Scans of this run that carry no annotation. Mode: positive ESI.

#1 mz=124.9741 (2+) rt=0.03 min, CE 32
124.9745,100
111.0237,94
97.0281,74
88.9524,44
133.9789,44
108.0442,43
79.0542,36
97.0402,36
92.8999,35
82.0649,32
97.0646,32
128.9858,31
97.0075,30
89.9397,27

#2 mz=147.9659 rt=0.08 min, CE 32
103.9394,100
130.0287,45
121.9501,41
53.9395,40
84.9595,37
121.0288,35
111.0233,18
129.9467,18
70.9420,16
102.0915,15
133.9426,14
69.9338,13
88.9516,13
63.9956,11

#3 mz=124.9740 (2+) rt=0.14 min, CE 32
97.0277,100
124.9754,97
111.0241,87
88.9522,69
133.9794,59
108.0443,59
97.0073,52
128.9856,50
92.9008,45
97.0400,44
79.0542,43
89.9403,42
107.0854,35
80.0489,34

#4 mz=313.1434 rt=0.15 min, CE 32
91.0546,100
299.0635,95
149.0234,61
281.0518,25
283.0266,16
81.9551,13
98.9391,12

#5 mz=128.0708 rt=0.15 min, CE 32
82.0653,100
128.0683,88
57.0450,27
100.0757,22
86.0599,12
84.0808,9
84.0444,8
110.0600,8
96.9376,7
55.0548,7
58.0291,6
51.9401,5
72.0446,5
112.1116,5

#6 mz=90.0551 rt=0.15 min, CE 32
72.0809,100
72.9372,40
71.9294,6
70.0653,5

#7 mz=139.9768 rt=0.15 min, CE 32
74.0965,100
96.0785,21
114.0891,16
130.9820,10
116.9667,5
129.9857,4
94.0651,4

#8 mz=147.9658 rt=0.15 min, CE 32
103.9395,100
121.9498,37
130.0291,35
84.9595,31
53.9396,24
102.0911,18
69.9339,17
129.9466,17
120.0562,16
121.0274,16
70.9419,15
111.0239,14
88.9523,13
92.0483,11

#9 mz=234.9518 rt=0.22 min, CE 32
234.9518,100
102.0546,6
216.9404,5
140.9076,5
207.0548,4
57.0699,3
204.9847,3
121.1007,3
88.0229,3

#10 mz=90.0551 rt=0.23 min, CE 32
72.0809,100
72.9372,37
70.0650,5
71.9297,5

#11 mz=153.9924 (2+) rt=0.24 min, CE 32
135.9455,100
107.9505,24
117.9345,22
55.9347,19
90.9479,18
125.9613,14
105.9348,9
72.9370,8
89.9398,7
102.9481,6
97.0651,4
136.1204,4

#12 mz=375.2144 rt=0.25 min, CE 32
375.2137,100

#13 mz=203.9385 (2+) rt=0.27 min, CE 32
129.1387,100
203.9382,90
185.9281,63
112.1122,63
126.0552,12
167.9164,12
130.1428,11
134.0605,5
158.1179,5
84.0808,5
138.0549,4

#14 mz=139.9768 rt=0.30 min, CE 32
74.0965,100
96.0785,24
114.0891,16
130.9816,8
94.0640,4

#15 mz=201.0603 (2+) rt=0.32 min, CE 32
158.9772,100
159.0135,86
186.9646,42
183.9126,35
140.9665,23
150.9753,21
130.9834,20
144.9971,17
154.9430,17
173.0487,12
182.9035,12
184.9122,11
84.9597,10
145.9701,10

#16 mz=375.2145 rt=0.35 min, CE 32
375.2144,100
82.3011,5
298.4144,5
114.4567,5
184.3521,5
59.5522,5

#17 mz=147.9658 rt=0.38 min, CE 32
103.9399,100
121.9505,48
130.0288,43
84.9597,32
53.9396,31
111.0234,21
69.9341,18
125.0016,18
102.0919,18
121.0292,17
90.9476,17
97.0073,15
130.0876,14
129.9485,14

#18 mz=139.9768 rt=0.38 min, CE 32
74.0965,100
96.0785,20
114.0891,15
130.9813,7
116.9660,4
94.0648,4

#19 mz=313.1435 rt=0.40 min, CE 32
299.0623,100
91.0544,72
149.0242,45
281.0508,21
193.7717,10

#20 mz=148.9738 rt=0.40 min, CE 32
121.0278,100
105.9348,79
111.0232,65
84.9597,62
106.9922,39
125.0024,25
55.9347,25
123.9454,23
97.0075,16
139.0182,15
121.0078,14
65.0388,13
71.9293,13
72.9377,11

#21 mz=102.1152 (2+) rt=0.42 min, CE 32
71.0731,100
72.0809,48
85.0887,38
112.1123,37
58.0655,36
57.0576,26
84.0809,20
129.1387,6
71.5750,5

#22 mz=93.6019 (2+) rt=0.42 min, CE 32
71.0731,100
57.0576,47
112.1122,45
72.0809,31
84.0808,22
58.0654,19
85.0887,12
70.0653,10
71.5746,7

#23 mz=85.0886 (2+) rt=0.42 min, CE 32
71.0731,100
57.0576,64
70.0652,52
112.1121,49
56.0499,16
55.0546,12
58.0654,8
85.0888,7
71.5749,6
72.0812,5
57.5595,4

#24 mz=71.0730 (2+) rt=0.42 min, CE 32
55.0546,100
84.0808,84
57.0576,66
56.0499,64
112.1123,28
58.0655,23
71.0737,21
67.0544,17
82.0652,16
68.0496,13
83.0857,4
85.0837,4

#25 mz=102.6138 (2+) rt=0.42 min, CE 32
71.0731,100
72.0809,55
112.1122,41
85.0887,39
58.0654,23
84.0809,22
57.0576,21
71.5748,9
129.1387,6
85.5902,5

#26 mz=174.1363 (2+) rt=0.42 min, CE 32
112.1122,100
98.0965,94
84.0809,51
176.0921,49
129.1389,47
58.0654,40
103.1231,33
158.0812,22
72.0809,22
127.0392,20
69.0336,19
97.0284,17
70.0652,15
86.0965,15

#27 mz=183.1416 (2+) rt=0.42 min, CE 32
112.1121,100
98.0965,90
129.1388,75
84.0808,52
176.0916,51
58.0655,45
103.1230,37
158.0815,29
126.6071,25
72.0808,24
97.0285,24
69.0337,22
156.6178,20
127.0387,20

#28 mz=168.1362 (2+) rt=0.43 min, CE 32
112.1121,100
105.9349,75
146.0813,66
98.0965,65
149.9611,58
84.0808,31
58.0653,31
129.1385,28
123.9452,23
128.0709,16
103.1228,16
72.0809,14
117.9346,12
90.9478,12

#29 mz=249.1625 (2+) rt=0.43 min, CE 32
73.0285,100
84.0808,64
129.1387,50
165.1311,45
127.1230,33
112.1122,31
57.0338,30
329.2554,28
347.2657,26
115.0390,18
240.1583,13
98.0964,13
158.0817,13
97.0286,12

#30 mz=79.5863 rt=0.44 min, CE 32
57.0576,100
70.0653,37
58.0654,26
72.0809,22
55.0545,18
56.0498,16
71.0737,8
57.5595,5

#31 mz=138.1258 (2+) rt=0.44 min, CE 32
98.0965,100
112.1121,71
72.0808,39
58.0653,38
84.0808,37
155.1545,29
99.6019,19
103.1231,18
130.0864,15
70.0652,15
78.0808,15
85.0888,10
129.1389,8
71.0732,8

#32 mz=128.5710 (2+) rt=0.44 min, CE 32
112.1121,100
84.0808,15
72.0808,15
58.0654,7

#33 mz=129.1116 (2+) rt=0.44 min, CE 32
112.1121,100
84.0808,16
72.0808,14
58.0654,7

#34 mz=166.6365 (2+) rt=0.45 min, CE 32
112.1122,100
149.6098,91
158.6156,81
84.0445,68
86.0600,66
129.1385,61
85.0886,53
84.0809,45
144.5995,42
58.0653,39
130.0498,27
110.0966,24
98.0969,22
72.0809,22

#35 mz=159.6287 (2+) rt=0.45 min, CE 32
112.1122,100
129.1388,96
70.0289,93
203.2231,27
98.0965,27
84.0807,24
72.0809,22
74.0236,21
146.0812,19
58.0654,19
130.9818,12
85.0890,11
144.9980,10
70.0653,8

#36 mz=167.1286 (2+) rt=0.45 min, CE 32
158.6155,100
112.1121,95
149.6101,81
86.0601,64
129.1388,52
84.0445,52
144.5997,45
84.0808,41
58.0654,41
85.0885,31
130.0504,25
72.0810,21
98.0965,21
110.0968,21

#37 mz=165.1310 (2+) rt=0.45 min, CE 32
112.1122,100
98.0965,69
84.0809,44
118.9427,26
97.0286,25
158.0811,24
58.0654,24
90.9478,18
129.1389,18
72.0809,17
81.0336,16
136.9536,14
140.0706,14
74.9528,13

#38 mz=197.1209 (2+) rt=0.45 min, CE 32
106.5917,100
112.1122,54
129.0185,51
155.1182,51
129.1387,45
58.0654,29
146.1656,28
72.0810,26
84.0809,26
115.1052,23
168.0655,17
186.0768,17
229.2017,16
92.5762,15

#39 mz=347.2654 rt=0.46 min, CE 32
129.1389,100
84.0809,81
112.1122,71
329.2553,36
347.2682,32
127.1232,30
239.2230,21
227.2229,16
293.2337,10
201.1229,9
273.1869,9
98.0969,8
153.1395,7
311.2438,7

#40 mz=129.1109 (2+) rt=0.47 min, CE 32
112.1122,100
84.0809,17
72.0809,15
58.0654,7

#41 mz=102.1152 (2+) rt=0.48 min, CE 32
71.0731,100
72.0809,50
112.1122,39
85.0887,36
58.0654,36
57.0576,26
84.0808,21
71.5749,7
129.1388,5

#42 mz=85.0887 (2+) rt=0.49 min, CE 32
71.0732,100
57.0576,68
70.0653,57
112.1122,46
56.0499,18
71.9520,16
55.0546,14
58.0654,11
71.5747,6
85.0882,5
72.0809,5
56.9651,5

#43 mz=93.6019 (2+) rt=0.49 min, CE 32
71.0731,100
57.0576,54
112.1122,47
72.0809,33
84.0808,22
58.0654,19
85.0887,11
70.0654,10
71.5750,6

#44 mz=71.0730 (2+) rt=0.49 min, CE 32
55.0546,100
84.0808,76
57.0576,72
56.0498,61
112.1123,30
58.0654,21
82.0654,19
71.0737,18
67.0544,16
68.0497,13

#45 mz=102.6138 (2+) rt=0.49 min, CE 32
71.0731,100
72.0809,50
112.1122,40
85.0887,37
84.0808,21
58.0654,21
57.0576,19
84.9599,12
71.5749,9
129.1392,6
70.0651,5

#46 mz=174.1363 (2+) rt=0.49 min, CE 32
112.1122,100
98.0966,97
129.1388,47
84.0809,46
176.0921,41
58.0654,35
103.1230,34
72.0810,25
158.0813,20
69.0338,19
97.0289,17
155.1540,16
85.0284,15
127.0396,15

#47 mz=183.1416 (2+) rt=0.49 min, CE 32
112.1121,100
98.0965,77
129.1388,63
84.0807,47
176.0914,45
58.0655,40
103.1231,40
158.0824,29
97.0283,23
126.6068,23
69.0335,21
156.6182,21
127.0388,17
72.0807,17

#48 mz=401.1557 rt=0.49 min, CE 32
271.1978,100
287.1754,72
401.1552,21
243.2034,5

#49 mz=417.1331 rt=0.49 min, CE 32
287.1754,100
417.1329,7

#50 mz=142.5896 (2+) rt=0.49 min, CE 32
110.0714,100
84.0808,39
98.9596,36
83.0422,20
84.9440,18
111.0740,10
100.9389,10
85.0842,9
128.9338,9
130.0865,7
67.0543,6
156.0763,6
84.9598,6
155.0930,6

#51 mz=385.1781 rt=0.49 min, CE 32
271.1978,100
385.1783,25
243.2032,5

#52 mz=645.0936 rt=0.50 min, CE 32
271.1978,100
287.1752,44
232.9283,33
401.1553,27
214.9177,20
385.1775,18
250.9387,8
186.9237,6
243.2021,5
502.8578,4
158.9280,4

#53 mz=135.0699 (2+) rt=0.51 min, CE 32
84.9597,100
70.9797,30
88.9526,21
88.9904,18
84.0809,17
98.0965,11
116.9858,10
72.0810,6
238.0916,4

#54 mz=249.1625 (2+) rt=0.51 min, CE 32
216.9507,100
234.9615,40
84.9597,30
198.9400,15
188.9561,6
220.9822,6
217.9518,5
170.9453,4

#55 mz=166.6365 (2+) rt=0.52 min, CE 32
84.9598,100
130.9655,13
158.6155,8
112.1122,7
149.6104,7
102.9702,5
84.0446,4
148.9758,4
129.1391,4

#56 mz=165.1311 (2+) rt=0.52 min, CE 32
132.9983,100
114.9877,85
119.0190,84
101.0084,78
86.9928,47
68.9823,38
151.0088,19
147.0147,17
105.0034,16
128.9339,11
102.9588,11
129.0042,10
147.0376,10
84.9438,7

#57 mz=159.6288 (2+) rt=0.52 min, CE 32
96.9627,100
140.9525,22
82.9470,14
126.9369,9
98.9420,9
108.9265,8
141.0397,5
129.1386,5
64.9366,4
70.0288,4
113.0444,4
131.0554,4

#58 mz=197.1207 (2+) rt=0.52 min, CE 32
84.9598,100
106.5916,70
112.1120,43
155.1180,41
86.9929,41
132.9981,36
214.9378,35
105.0034,35
129.0181,35
129.1385,34
72.0808,27
68.9822,26
58.0653,21
84.0808,20

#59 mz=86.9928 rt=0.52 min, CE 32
68.9823,100
86.9928,34

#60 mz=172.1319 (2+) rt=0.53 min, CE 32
96.9627,100
126.9370,56
82.9471,48
144.9475,34
98.9420,31
140.9526,27
158.9633,25
125.0893,14
133.6023,11
84.9598,10
98.0965,9
61.0399,9
190.9886,7
112.1139,7

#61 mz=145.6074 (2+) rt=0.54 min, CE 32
72.0809,100
112.1122,41
129.1385,22
84.9600,15
75.0917,6
58.0652,6
84.0806,5
100.9579,4

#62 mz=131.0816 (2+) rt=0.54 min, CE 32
84.9597,100
85.0847,8
102.9377,5
86.9429,4

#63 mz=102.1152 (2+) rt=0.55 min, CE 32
84.9598,100
71.9520,11
71.0730,7

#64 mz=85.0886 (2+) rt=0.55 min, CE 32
71.9520,100
56.9651,25
55.9573,4

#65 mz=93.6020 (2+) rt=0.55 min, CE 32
71.0731,100
57.0576,44
112.1120,43
72.0810,30
58.0654,19
84.0808,18
85.0889,16
70.0652,8
79.9420,6

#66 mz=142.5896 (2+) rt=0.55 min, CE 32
110.0715,100
98.9595,51
84.0811,32
84.9441,19
83.0421,16
111.0753,11
128.9337,11
100.9390,11
110.9236,10
66.9335,9
84.9594,7
130.0865,7
155.0927,6
156.0773,6

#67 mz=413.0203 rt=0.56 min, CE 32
317.0509,100
299.0402,62
277.0137,61
413.0190,35
281.0294,25
282.9057,18
233.0239,17
191.0770,17
232.9295,14
188.9557,12
249.0190,11
214.9177,9
267.1327,8
170.9456,7

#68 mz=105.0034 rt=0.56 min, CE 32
68.9822,100
86.9928,59
105.0034,11

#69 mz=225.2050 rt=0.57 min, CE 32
225.2050,100
225.0999,1
225.0479,1

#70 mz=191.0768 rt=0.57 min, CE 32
191.0768,100
122.9251,2

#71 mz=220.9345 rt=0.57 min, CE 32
90.9767,100
202.9712,9

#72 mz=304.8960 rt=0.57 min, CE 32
237.0697,100
191.0769,57
106.9508,39
122.9247,19
236.9090,11
90.9767,6
259.9971,5
288.0918,5

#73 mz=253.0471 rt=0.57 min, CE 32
253.0481,100
122.9249,2
84.9604,1
83.0466,1

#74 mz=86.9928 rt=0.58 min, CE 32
68.9823,100
86.9929,46

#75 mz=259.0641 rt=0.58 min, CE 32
191.0768,100
122.9247,73

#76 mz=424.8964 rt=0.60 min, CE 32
257.0620,100
191.0771,29
112.8959,21
200.0401,14
305.1193,12
114.8930,12
180.9035,10
186.9117,8
288.8548,8
260.8429,7
304.9544,7
202.8854,7
366.0056,6
90.9774,5

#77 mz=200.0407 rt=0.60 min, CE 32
200.0405,100
117.9877,1
62.9819,1
50.0068,1
50.0129,1
132.0535,1
154.0354,1

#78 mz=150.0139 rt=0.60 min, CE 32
120.0033,100
150.0139,82
62.9819,40

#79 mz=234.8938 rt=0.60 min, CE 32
98.9190,100
98.0213,8
177.0245,5
106.9506,5

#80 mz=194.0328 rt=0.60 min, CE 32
194.0348,100
135.9768,80
96.9221,51
120.0037,31
96.8767,16
78.9559,15

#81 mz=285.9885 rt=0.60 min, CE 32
150.0139,100
120.0033,14

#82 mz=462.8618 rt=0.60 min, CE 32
200.0400,100
150.0140,63
122.9247,50
191.0764,46
219.0831,37
199.9924,17
258.8992,15
327.0677,12
242.9247,11
216.0149,11
180.9042,10
201.0430,10
327.0091,10
114.8933,10

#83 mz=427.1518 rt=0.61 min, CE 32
96.9219,100
165.9878,52
191.0770,43
232.8969,37
216.0142,21
200.0417,14
222.8674,14
186.9120,11
150.0143,10
244.8687,10
273.0326,7
359.1688,7
106.9510,7
231.9891,6

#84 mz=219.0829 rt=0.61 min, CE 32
219.0829,100
159.0506,45
177.0611,27
62.9818,5
86.9929,5
202.0573,3

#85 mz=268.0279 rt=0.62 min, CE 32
200.0420,100
199.9918,58
250.1016,36
222.1075,23
110.0713,23
111.0749,18
143.8141,10

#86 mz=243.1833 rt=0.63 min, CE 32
104.1071,100

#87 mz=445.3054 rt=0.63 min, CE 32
104.1071,100

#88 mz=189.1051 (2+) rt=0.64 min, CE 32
129.1024,100
74.0602,88
84.0445,73
84.0809,68
258.1458,53
130.0871,52
56.0498,50
147.1129,30
240.1353,17
102.0552,12
157.0971,10
276.1547,9
222.1238,7
58.0655,7

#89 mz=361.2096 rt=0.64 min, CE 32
104.1072,100

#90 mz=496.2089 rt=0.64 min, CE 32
258.1100,100
104.1071,99
124.9999,7
184.0737,5
86.0966,5

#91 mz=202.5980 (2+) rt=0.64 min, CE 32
129.1388,100
112.1122,56
84.0445,13
84.0807,9
129.1026,5

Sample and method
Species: Homo sapiens
Mass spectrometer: Thermo Q Exactive HF-X Orbitrap
Clinical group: low semen quality
Material: seminal plasma
Birth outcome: Live birth
Run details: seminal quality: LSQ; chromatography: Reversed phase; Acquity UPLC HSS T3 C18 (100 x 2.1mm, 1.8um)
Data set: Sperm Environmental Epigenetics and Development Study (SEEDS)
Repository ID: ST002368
